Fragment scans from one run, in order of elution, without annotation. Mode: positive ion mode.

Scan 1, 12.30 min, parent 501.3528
108.0177 / 0.141
119.0804 / 0.065
121.1017 / 0.170
138.0031 / 0.052
150.0301 / 0.060
153.0517 / 0.081
159.0984 / 0.086
165.0873 / 0.057
189.0492 / 0.068
204.1661 / 0.055
232.1274 / 0.063
235.0604 / 0.089
235.1067 / 0.060
247.2357 / 0.052
266.1448 / 0.052
266.9614 / 0.052
284.8030 / 0.055
297.1220 / 0.070
299.2539 / 0.068
305.0413 / 0.107
319.1441 / 0.057
320.0442 / 0.070
343.0901 / 0.086
374.3207 / 0.055
428.1654 / 0.076
432.3530 / 0.055
457.2073 / 0.055
458.3440 / 0.065
466.3696 / 0.055
481.3338 / 0.055
481.3997 / 0.057
498.4741 / 0.086
499.2650 / 0.076
499.3328 / 0.144
499.3808 / 0.159
501.3495 / 1.000

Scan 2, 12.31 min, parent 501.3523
108.0168 / 0.110
132.9752 / 0.067
137.0967 / 0.110
139.1096 / 0.080
150.0253 / 0.067
153.0031 / 0.067
168.1443 / 0.080
178.0535 / 0.110
185.0747 / 0.097
185.8902 / 0.090
189.1679 / 0.130
190.0876 / 0.093
220.0877 / 0.073
235.0192 / 0.077
239.0834 / 0.083
241.1413 / 0.093
273.0663 / 0.090
284.2538 / 0.083
397.4136 / 0.107
398.3468 / 0.113
403.3184 / 0.073
439.3301 / 0.080
443.3159 / 0.117
447.0036 / 0.083
454.4027 / 0.087
458.2818 / 0.180
470.3430 / 0.083
477.2998 / 0.127
478.3060 / 0.073
483.3585 / 0.103
498.3485 / 0.077
498.4952 / 0.073
499.2686 / 0.163
499.3985 / 0.087
499.4954 / 0.117
501.3506 / 1.000

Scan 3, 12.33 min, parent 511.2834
80.0212 / 0.104
131.0696 / 0.162
133.0839 / 0.100
142.9380 / 1.000
143.9823 / 0.158
157.1195 / 0.095
160.9492 / 0.170
172.1109 / 0.100
177.0904 / 0.075
201.1704 / 0.104
225.0788 / 0.079
238.2233 / 0.083
245.1174 / 0.095
252.1357 / 0.095
263.1357 / 0.095
286.2505 / 0.120
293.0180 / 0.137
339.2931 / 0.216
341.1843 / 0.104
346.3184 / 0.100
352.3110 / 0.125
369.3646 / 0.095
384.9386 / 0.120
431.3459 / 0.091
443.2745 / 0.116
443.3035 / 0.166
469.3654 / 0.091
485.7941 / 0.095
490.4306 / 0.100
493.3853 / 0.104
495.4604 / 0.091
507.5774 / 0.120
508.3388 / 0.183
508.3724 / 0.166
508.5715 / 0.199
511.2805 / 0.120

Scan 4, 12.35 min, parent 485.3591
81.0713 / 0.100
101.0704 / 0.075
133.0993 / 0.100
144.9758 / 0.093
186.0917 / 0.065
198.0952 / 0.086
201.1146 / 0.079
207.0025 / 0.075
221.0842 / 0.090
232.0722 / 0.100
241.0645 / 0.065
241.1950 / 0.065
267.1363 / 0.065
277.1110 / 0.100
298.9750 / 0.068
311.2065 / 0.100
313.1959 / 0.090
313.2695 / 0.373
314.2802 / 0.108
345.7015 / 0.104
416.2234 / 0.072
431.3533 / 0.104
441.3250 / 0.125
441.3594 / 0.082
442.3269 / 0.147
443.3152 / 0.194
451.7593 / 0.075
455.2907 / 0.108
459.8167 / 0.075
467.1787 / 0.075
469.3468 / 0.086
482.3783 / 0.172
482.5327 / 0.100
483.2405 / 0.075
483.3470 / 0.111
485.3570 / 1.000

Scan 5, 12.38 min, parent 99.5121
79.7730 / 0.348
85.8484 / 0.113
97.0061 / 0.688
97.9978 / 0.184
99.5120 / 1.000

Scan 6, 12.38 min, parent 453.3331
98.9899 / 0.039
111.1273 / 0.041
127.0096 / 0.043
143.9591 / 0.036
174.1360 / 0.056
179.0780 / 0.036
183.0384 / 0.142
186.1428 / 0.039
186.9274 / 0.049
187.0348 / 0.120
187.9121 / 0.039
198.1262 / 0.039
210.1313 / 0.036
215.0037 / 0.039
233.1119 / 0.036
241.1392 / 0.064
251.0414 / 0.056
253.1009 / 0.049
253.1268 / 0.045
258.2484 / 0.043
273.2217 / 0.049
285.2407 / 0.043
325.3095 / 0.049
351.1793 / 0.041
352.1912 / 0.071
375.2462 / 0.041
393.0732 / 0.036
397.1667 / 0.047
411.8349 / 0.045
420.2771 / 0.050
436.3809 / 0.047
446.8549 / 0.043
450.4730 / 0.039
451.3226 / 0.144
451.5160 / 0.049
453.3371 / 1.000

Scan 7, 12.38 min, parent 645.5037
158.9912 / 0.086
161.1300 / 0.058
177.1281 / 0.055
187.1490 / 0.071
189.1340 / 0.069
213.9214 / 0.064
231.9405 / 0.088
236.9503 / 0.092
249.2532 / 0.058
254.9557 / 0.212
300.1143 / 0.053
306.1048 / 0.077
335.1482 / 0.063
337.1604 / 0.060
337.2406 / 0.103
348.2629 / 0.063
349.1653 / 0.174
351.1795 / 0.066
362.1765 / 0.064
364.1889 / 0.075
386.2246 / 0.061
411.2734 / 0.056
449.2509 / 0.055
456.8790 / 0.056
501.2703 / 0.053
526.2251 / 0.056
552.5675 / 0.053
564.2865 / 0.066
628.4710 / 0.279
629.4742 / 0.092
630.4524 / 0.056
630.4861 / 0.053
642.4189 / 0.092
642.4807 / 0.248
643.4910 / 0.669
645.5076 / 1.000

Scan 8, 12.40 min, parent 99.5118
77.6123 / 0.271
84.4984 / 0.320
97.0089 / 0.599
97.1768 / 0.180
98.0027 / 0.475
99.5116 / 1.000

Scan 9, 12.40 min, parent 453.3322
95.0864 / 0.048
98.9878 / 0.078
111.0716 / 0.084
113.0673 / 0.050
118.9699 / 0.039
149.0345 / 0.059
155.0104 / 0.048
156.0126 / 0.033
161.1298 / 0.041
169.0355 / 0.073
170.8797 / 0.045
176.1036 / 0.045
183.0439 / 0.080
187.0011 / 0.046
187.0367 / 0.165
208.0808 / 0.030
209.0921 / 0.052
218.1523 / 0.048
222.1276 / 0.033
241.0523 / 0.030
268.2464 / 0.043
285.2410 / 0.033
299.0568 / 0.033
329.2747 / 0.028
353.1348 / 0.059
371.3371 / 0.035
376.3079 / 0.065
383.8871 / 0.048
415.4065 / 0.033
418.3611 / 0.032
450.3633 / 0.043
450.3993 / 0.033
450.4923 / 0.022
451.2584 / 0.026
451.3160 / 0.130
453.3292 / 1.000

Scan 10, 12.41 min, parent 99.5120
83.0878 / 0.404
88.0041 / 0.965
91.9378 / 0.667
97.0119 / 1.000

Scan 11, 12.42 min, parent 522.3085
131.0798 / 0.126
159.0560 / 0.122
159.9688 / 0.131
161.1400 / 0.122
167.0294 / 0.162
172.1038 / 0.153
175.9840 / 0.279
189.0163 / 0.158
191.0150 / 0.131
192.0038 / 0.131
193.0469 / 0.203
201.0007 / 0.144
225.0457 / 0.207
227.0298 / 0.126
237.0964 / 0.131
253.0695 / 0.149
264.2708 / 0.176
279.1358 / 0.126
281.1148 / 0.140
311.0729 / 0.144
312.2600 / 0.158
375.2723 / 0.144
377.2748 / 0.198
394.2946 / 0.144
420.2409 / 0.126
421.2548 / 1.000
422.2476 / 0.153
423.2496 / 0.153
423.2727 / 0.149
439.2732 / 0.135
440.2672 / 0.135
453.3021 / 0.234
481.2831 / 0.338
483.2627 / 0.153
484.2888 / 0.167
519.3215 / 0.126

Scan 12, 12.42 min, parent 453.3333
83.0883 / 0.059
102.9530 / 0.059
109.0981 / 0.047
123.0791 / 0.034
125.1358 / 0.034
165.1641 / 0.028
167.0723 / 0.034
169.1022 / 0.028
177.9720 / 0.039
183.0465 / 0.109
187.0303 / 0.116
189.0532 / 0.044
195.1317 / 0.035
226.0933 / 0.042
229.0009 / 0.039
236.1186 / 0.042
246.1459 / 0.040
263.2366 / 0.049
268.0819 / 0.045
276.1013 / 0.050
321.0423 / 0.028
325.2427 / 0.050
325.3172 / 0.042
366.3326 / 0.030
372.1463 / 0.030
388.7895 / 0.030
394.0966 / 0.030
414.3708 / 0.028
415.0094 / 0.030
417.0449 / 0.042
418.1651 / 0.045
434.2891 / 0.042
450.3446 / 0.028
451.3184 / 0.201
451.7992 / 0.040
453.3351 / 1.000

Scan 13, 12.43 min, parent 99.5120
78.9974 / 0.131
88.0046 / 0.688
96.0056 / 0.246
97.0097 / 1.000

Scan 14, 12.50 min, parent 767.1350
87.0438 / 0.046
118.0908 / 0.032
149.0439 / 0.029
149.1367 / 0.031
184.0724 / 0.071
225.0326 / 0.028
233.1794 / 0.030
282.0623 / 0.038
299.0646 / 0.062
300.0623 / 0.046
355.0734 / 0.031
366.1531 / 0.033
400.9724 / 0.031
402.9769 / 0.036
418.9974 / 0.028
419.9905 / 0.047
420.9859 / 0.049
475.0036 / 0.029
490.0515 / 0.031
491.0595 / 0.045
507.0876 / 0.045
507.4017 / 0.032
517.4711 / 0.028
729.1465 / 0.090
730.1345 / 0.047
763.0309 / 0.038
763.1968 / 0.032
763.4938 / 0.040
764.1830 / 0.070
764.4970 / 0.037
764.5472 / 0.054
764.5768 / 0.047
765.1702 / 0.035
765.4879 / 0.043
765.5729 / 0.068
767.1370 / 1.000

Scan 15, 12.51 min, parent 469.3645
104.9897 / 0.016
134.0974 / 0.019
146.0925 / 0.016
154.0872 / 0.021
155.0101 / 0.022
161.1287 / 0.015
173.0803 / 0.027
177.0508 / 0.048
197.0157 / 0.017
199.1469 / 0.021
201.1120 / 0.034
216.1366 / 0.105
216.8799 / 0.031
217.1395 / 0.032
251.2359 / 0.016
283.0710 / 0.015
283.1745 / 0.020
284.2939 / 0.015
294.0602 / 0.015
347.6574 / 0.015
384.3668 / 0.017
393.4044 / 0.018
402.3457 / 0.023
414.2597 / 0.019
425.9770 / 0.018
429.3042 / 0.019
431.8019 / 0.018
449.3813 / 0.016
450.4367 / 0.015
455.3408 / 0.021
466.4951 / 0.024
466.5376 / 0.093
467.3508 / 0.030
467.4025 / 0.025
467.5225 / 0.033
469.3621 / 1.000

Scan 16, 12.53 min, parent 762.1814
101.0699 / 0.133
103.1308 / 0.133
105.0680 / 0.133
149.0370 / 0.155
163.1150 / 0.133
184.0728 / 1.000
226.0542 / 0.144
307.1901 / 0.129
355.0686 / 0.330
371.1081 / 0.167
400.9828 / 0.197
401.9821 / 0.159
415.0385 / 0.216
416.0319 / 0.167
418.9733 / 0.155
418.9964 / 0.205
432.0895 / 0.186
474.9916 / 0.170
489.0573 / 0.314
505.0952 / 0.197
519.3510 / 0.140
534.9777 / 0.159
551.5316 / 0.159
563.0702 / 0.133
579.1029 / 0.159
692.3000 / 0.140
703.5256 / 0.144
708.4464 / 0.136
727.1523 / 0.239
729.1406 / 0.250
758.5012 / 0.189
759.5092 / 0.337
759.5766 / 0.489
760.5376 / 0.193
760.5973 / 0.227
762.1762 / 0.371

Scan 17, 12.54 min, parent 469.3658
121.0640 / 0.019
158.0847 / 0.019
162.0632 / 0.027
165.0921 / 0.037
178.0561 / 0.027
191.1736 / 0.022
201.1131 / 0.105
202.1207 / 0.020
207.0165 / 0.021
207.0994 / 0.026
216.1385 / 0.090
217.1411 / 0.033
244.2289 / 0.022
244.2637 / 0.055
280.0920 / 0.024
284.2867 / 0.027
299.2534 / 0.034
313.3010 / 0.025
323.1581 / 0.028
325.1489 / 0.022
325.1910 / 0.043
366.2047 / 0.028
377.3430 / 0.022
391.7269 / 0.026
402.7946 / 0.022
404.2599 / 0.027
414.9125 / 0.020
444.0374 / 0.023
455.9464 / 0.021
466.5384 / 0.172
467.3079 / 0.020
467.3531 / 0.028
467.4523 / 0.040
467.5377 / 0.102
467.8170 / 0.022
469.3638 / 1.000

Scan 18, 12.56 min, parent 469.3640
79.0509 / 0.019
132.0871 / 0.026
173.0790 / 0.025
176.1043 / 0.016
187.0267 / 0.018
198.1013 / 0.021
201.1157 / 0.039
202.1145 / 0.030
203.0072 / 0.015
207.0990 / 0.059
216.1403 / 0.246
217.1317 / 0.020
221.1129 / 0.018
231.1704 / 0.016
239.1518 / 0.018
247.0570 / 0.026
247.1327 / 0.021
268.2168 / 0.018
285.1092 / 0.019
347.7830 / 0.015
385.3268 / 0.023
393.3998 / 0.016
423.1096 / 0.015
427.3080 / 0.029
429.2597 / 0.019
446.2630 / 0.026
453.8814 / 0.021
455.6983 / 0.021
455.8274 / 0.018
457.3346 / 0.018
466.4625 / 0.018
466.5302 / 0.153
466.9095 / 0.021
467.3785 / 0.021
467.5289 / 0.058
469.3640 / 1.000

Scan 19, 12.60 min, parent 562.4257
149.1335 / 0.017
262.2512 / 0.032
264.2640 / 0.055
265.2713 / 0.025
278.1157 / 0.048
282.2840 / 0.041
293.1050 / 0.023
293.7466 / 0.017
294.1139 / 0.163
295.1224 / 0.070
308.1265 / 0.208
309.1264 / 0.041
322.1307 / 0.026
350.1781 / 0.032
351.1817 / 0.025
364.1992 / 0.029
365.1920 / 0.020
378.2091 / 0.025
379.2115 / 0.032
392.2227 / 0.057
393.2255 / 0.019
406.2354 / 0.032
420.2544 / 0.043
434.2762 / 0.022
448.2804 / 0.017
449.2906 / 0.018
476.3156 / 0.022
518.3625 / 0.024
530.4200 / 0.020
542.4880 / 0.079
546.3896 / 0.039
547.4062 / 0.054
559.3746 / 0.136
559.5250 / 0.021
560.3932 / 0.051
562.4240 / 1.000

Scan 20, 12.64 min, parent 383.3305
81.0708 / 0.121
93.0723 / 0.071
105.0693 / 0.071
109.1015 / 0.076
119.0790 / 0.085
145.0983 / 0.094
147.1172 / 0.068
148.1192 / 0.071
163.1130 / 0.068
169.1489 / 0.053
175.1512 / 0.076
176.1192 / 0.091
177.1261 / 0.103
185.1257 / 0.056
188.1448 / 0.053
189.1217 / 0.091
199.1556 / 0.053
215.9538 / 0.065
221.1676 / 0.085
226.0957 / 0.074
229.1957 / 0.074
243.1810 / 0.050
295.1469 / 0.091
303.2991 / 0.115
310.6892 / 0.079
311.2670 / 0.056
315.7123 / 0.062
319.7242 / 0.062
339.3066 / 0.062
339.3369 / 0.062
339.3924 / 0.056
362.2686 / 0.059
377.2203 / 0.062
380.9711 / 0.056
381.3234 / 0.053
383.3344 / 1.000

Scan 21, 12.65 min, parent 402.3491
85.1016 / 0.063
97.0985 / 0.017
99.1184 / 0.024
111.0466 / 0.076
112.0462 / 0.017
123.0423 / 0.017
125.1522 / 0.024
127.1484 / 0.017
132.0827 / 0.017
136.0531 / 0.081
137.0587 / 0.402
138.0669 / 0.108
141.1649 / 0.016
149.0623 / 0.017
150.0677 / 0.066
151.0712 / 0.022
177.0891 / 0.324
178.0991 / 0.029
191.1017 / 0.039
192.1154 / 0.039
259.1661 / 0.021
282.0002 / 0.019
359.2929 / 0.018
360.9877 / 0.021
365.1316 / 0.020
395.4720 / 0.016
400.2215 / 0.020
400.2721 / 0.022
402.3464 / 1.000

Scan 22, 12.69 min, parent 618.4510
79.0550 / 0.080
97.0990 / 0.082
121.0999 / 0.080
135.1152 / 0.085
145.1021 / 0.070
149.0933 / 0.129
189.0945 / 0.093
201.1134 / 0.109
204.1018 / 0.085
216.1393 / 0.088
245.9385 / 0.093
266.1505 / 0.085
287.9539 / 0.064
293.1369 / 0.068
320.1283 / 0.187
334.1442 / 0.137
335.1471 / 0.176
336.1609 / 0.097
337.1654 / 0.076
348.1587 / 0.115
362.1769 / 0.152
406.3505 / 0.065
531.3813 / 0.065
574.3741 / 0.106
586.4200 / 0.147
600.4426 / 0.690
601.4460 / 0.273
601.5016 / 0.067
602.4523 / 0.103
614.9332 / 0.074
615.4663 / 0.121
615.5085 / 0.129
615.5919 / 0.147
616.4761 / 1.000
616.5762 / 0.111
618.4547 / 0.531

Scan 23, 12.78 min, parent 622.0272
80.9079 / 0.078
145.1007 / 0.044
186.9618 / 0.037
198.0732 / 0.041
211.0021 / 0.038
216.1377 / 0.087
217.1398 / 0.095
227.9257 / 0.055
245.9374 / 0.049
246.9241 / 0.036
247.8315 / 0.037
248.9160 / 0.042
264.2456 / 0.048
307.2585 / 0.052
313.2747 / 0.035
331.9508 / 0.040
347.2581 / 0.051
351.1497 / 0.046
351.9545 / 0.042
383.3585 / 0.033
399.2355 / 0.047
422.7380 / 0.037
515.3215 / 0.060
558.4601 / 0.049
566.4647 / 0.036
600.4531 / 0.034
604.4766 / 0.035
605.4813 / 0.042
618.4848 / 0.161
619.3071 / 0.066
619.3700 / 0.392
619.4919 / 0.159
620.3702 / 0.051
620.4512 / 0.051
620.4918 / 0.066
622.0272 / 1.000

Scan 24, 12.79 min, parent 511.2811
99.0797 / 0.053
107.0844 / 0.048
142.9378 / 1.000
142.9827 / 0.067
144.9234 / 0.051
149.1304 / 0.051
158.9978 / 0.057
160.9515 / 0.234
161.1353 / 0.053
166.1246 / 0.055
181.1924 / 0.051
185.9595 / 0.069
207.0095 / 0.055
208.8204 / 0.061
212.1631 / 0.053
240.0959 / 0.055
250.2527 / 0.051
254.2470 / 0.055
264.2644 / 0.053
265.2638 / 0.093
289.1081 / 0.059
300.2480 / 0.051
337.2809 / 0.055
339.2830 / 0.067
384.4596 / 0.059
391.1821 / 0.061
395.3732 / 0.053
419.3462 / 0.088
474.7428 / 0.074
485.9846 / 0.061
490.4341 / 0.078
491.4439 / 0.065
503.8599 / 0.072
508.5760 / 0.051
509.3488 / 0.101
511.2822 / 0.225

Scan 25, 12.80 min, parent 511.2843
83.0521 / 0.047
142.9380 / 1.000
178.9584 / 0.042
197.1353 / 0.042
232.1210 / 0.058
237.2385 / 0.059
239.0532 / 0.053
264.2661 / 0.219
271.1344 / 0.052
282.2784 / 0.066
339.1985 / 0.053
346.1817 / 0.050
371.8227 / 0.042
446.1925 / 0.044
468.2571 / 0.041
474.4795 / 0.041
492.4722 / 0.123
493.4724 / 0.059
508.5692 / 0.072
509.2815 / 0.058
509.3395 / 0.047

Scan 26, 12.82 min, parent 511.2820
83.0501 / 0.045
120.0649 / 0.044
142.9380 / 1.000
160.9498 / 0.131
183.1948 / 0.041
184.8873 / 0.045
213.1609 / 0.041
230.1508 / 0.059
236.2370 / 0.128
264.2694 / 0.152
265.2727 / 0.133
288.8680 / 0.047
385.1786 / 0.051
492.4779 / 0.160
493.4811 / 0.140
509.3257 / 0.077
509.4579 / 0.047
511.2814 / 0.201

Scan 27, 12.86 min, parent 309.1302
80.9514 / 0.066
135.0005 / 0.105
169.0480 / 0.086
201.1613 / 0.090
263.1975 / 0.086
307.1539 / 0.094
309.1281 / 1.000

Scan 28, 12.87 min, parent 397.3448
90.9776 / 0.062
95.0850 / 0.092
99.1196 / 0.064
109.0657 / 0.053
109.0986 / 0.048
131.0821 / 0.071
132.0585 / 0.055
135.0792 / 0.076
135.1171 / 0.051
143.0858 / 0.060
147.1179 / 0.057
149.0946 / 0.143
150.1361 / 0.048
175.0163 / 0.046
175.1096 / 0.044
176.1512 / 0.064
189.0055 / 0.046
189.1616 / 0.041
196.8501 / 0.046
205.1921 / 0.074
214.2167 / 0.140
237.0922 / 0.041
261.2632 / 0.060
263.8941 / 0.051
272.0034 / 0.062
284.2726 / 0.044
285.3105 / 0.060
311.2097 / 0.080
314.6899 / 0.067
350.2285 / 0.044
357.1856 / 0.060
369.1981 / 0.053
381.9884 / 0.044
395.2225 / 0.055
395.2744 / 0.060
397.3485 / 1.000

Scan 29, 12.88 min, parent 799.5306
214.8460 / 0.041
353.1565 / 1.000
354.1565 / 0.130
795.5243 / 0.067
795.5621 / 0.046
796.5485 / 0.063
799.5296 / 0.237

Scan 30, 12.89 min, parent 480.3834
174.0907 / 0.070
202.1214 / 0.081
218.1531 / 1.000
219.1579 / 0.148
424.3191 / 0.043
480.3853 / 0.252

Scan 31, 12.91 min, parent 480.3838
202.1215 / 0.142
218.1532 / 1.000
219.1546 / 0.167
228.2295 / 0.041
463.4135 / 0.047
480.3780 / 0.294

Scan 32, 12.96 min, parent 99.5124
88.0011 / 0.829
97.0070 / 1.000

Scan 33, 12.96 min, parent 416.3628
85.1003 / 0.030
123.0792 / 0.058
150.0676 / 0.355
151.0741 / 0.743
152.0800 / 0.038
164.0817 / 0.043
177.0886 / 0.042
191.1068 / 0.139
205.1218 / 0.062
416.3633 / 1.000

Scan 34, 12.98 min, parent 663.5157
77.0080 / 0.019
97.1022 / 0.018
117.0897 / 0.021
153.0035 / 0.023
197.1365 / 0.020
201.1097 / 0.027
202.1202 / 0.042
215.1037 / 0.019
217.1535 / 0.019
227.1290 / 0.021
230.1114 / 0.019
233.1784 / 0.024
299.0595 / 0.028
299.1909 / 0.019
323.1401 / 0.019
325.2366 / 0.042
347.2985 / 0.020
355.0720 / 0.020
361.2690 / 0.030
467.1459 / 0.019
523.4484 / 0.028
540.9153 / 0.023
594.4020 / 0.023
596.4203 / 0.019
605.1483 / 0.019
610.4382 / 0.044
619.4177 / 0.020
619.5045 / 0.019
650.4683 / 0.035
651.4384 / 0.024
660.4889 / 0.051
660.5327 / 0.023
661.4404 / 0.028
661.4813 / 0.035
661.5352 / 0.045
663.5152 / 1.000

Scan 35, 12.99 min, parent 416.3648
150.0670 / 0.125
151.0745 / 0.436
152.0776 / 0.025
165.0881 / 0.019
177.0905 / 0.026
191.1062 / 0.101
219.1371 / 0.033
416.3646 / 1.000

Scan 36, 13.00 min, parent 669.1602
95.0878 / 0.193
101.0682 / 0.198
193.1281 / 0.160
213.0478 / 0.175
223.0603 / 0.453
225.0404 / 0.415
283.0280 / 0.175
285.0077 / 0.519
293.1987 / 0.165
298.0724 / 0.198
299.0615 / 0.825
300.0585 / 0.358
315.2560 / 0.250
330.2684 / 0.160
355.0701 / 0.467
356.0689 / 0.274
357.0850 / 0.175
358.0607 / 0.208
371.1012 / 1.000
373.0827 / 0.184
387.2340 / 0.156
415.3527 / 0.231
429.2856 / 0.160
558.3209 / 0.165
610.4366 / 0.839
611.4344 / 0.420
612.4423 / 0.358
631.0499 / 0.175
647.2925 / 0.179
650.4658 / 0.255
665.5252 / 0.811
666.5238 / 0.783
666.9638 / 0.528
667.1044 / 0.269
667.4019 / 0.278
667.4968 / 0.967

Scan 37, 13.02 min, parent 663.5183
99.0801 / 0.022
101.0502 / 0.020
133.0998 / 0.020
136.1201 / 0.020
149.0590 / 0.021
164.9223 / 0.025
191.0381 / 0.022
203.0208 / 0.021
215.1445 / 0.026
227.1783 / 0.019
229.1620 / 0.025
250.1595 / 0.021
285.1388 / 0.020
285.2548 / 0.027
325.2185 / 0.029
334.1360 / 0.019
340.1923 / 0.025
355.0813 / 0.022
357.2048 / 0.020
363.1753 / 0.026
364.1902 / 0.035
485.5762 / 0.028
487.3355 / 0.025
496.3301 / 0.021
523.4621 / 0.021
610.4326 / 0.049
629.4702 / 0.029
630.4600 / 0.025
644.5063 / 0.065
645.4864 / 0.035
646.5043 / 0.063
648.4997 / 0.025
660.5330 / 0.035
661.4513 / 0.058
661.5266 / 0.031
663.5197 / 1.000

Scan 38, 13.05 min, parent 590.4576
188.1035 / 0.041
202.1215 / 0.148
217.1444 / 0.034
294.1102 / 0.031
310.3110 / 0.092
322.1436 / 0.034
327.3352 / 0.042
364.1911 / 0.042
530.4030 / 0.031
546.3904 / 0.074
548.4101 / 0.037
574.3729 / 0.050
574.4247 / 0.561
575.4324 / 0.222
576.4401 / 0.060
587.4568 / 0.031
587.5464 / 0.739
588.3871 / 0.032
588.4701 / 0.031
588.5521 / 0.304
590.4547 / 1.000

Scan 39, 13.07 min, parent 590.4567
173.0837 / 0.033
202.1278 / 0.086
217.1458 / 0.040
308.1232 / 0.047
309.3302 / 0.027
310.1398 / 0.030
546.3889 / 0.045
547.3901 / 0.041
569.4899 / 0.027
574.4249 / 0.496
575.4294 / 0.228
576.4310 / 0.043
587.5469 / 0.685
588.3861 / 0.035
588.4373 / 0.054
588.5527 / 0.388
590.4576 / 1.000

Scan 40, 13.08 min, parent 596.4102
87.0452 / 0.091
142.9434 / 0.063
173.0864 / 0.089
178.0585 / 0.056
186.9171 / 0.070
189.0725 / 0.072
191.1290 / 0.070
195.0598 / 0.082
203.1882 / 0.061
204.1004 / 0.958
205.1092 / 0.092
208.9484 / 0.079
259.1023 / 0.059
310.3093 / 0.380
322.1410 / 0.183
323.1527 / 0.229
324.1556 / 0.077
327.3100 / 0.073
327.3374 / 0.204
334.1454 / 0.086
348.1598 / 0.108
362.1718 / 0.077
376.1984 / 0.094
377.1999 / 0.065
378.2070 / 0.096
444.2616 / 0.058
471.3649 / 0.059
512.2853 / 0.070
512.3234 / 0.162
592.4479 / 0.068
593.4865 / 0.080
593.5444 / 0.092
593.6033 / 0.255
594.4913 / 0.113
594.6342 / 0.086
596.4119 / 1.000

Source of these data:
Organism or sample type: Mus musculus
Instrument: maXis
Study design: Untargeted metabolomics of mouse tissues (feces, cecum, small and fetal intestine, placenta, brain) in a murine model of autism. Dams were given Streptococcus or saline, and PIC or saline control treatments, and offspring and maternal samples were profiled.
Material: feces
Treatment: control with PIC
Study: CalTech murine model autism study
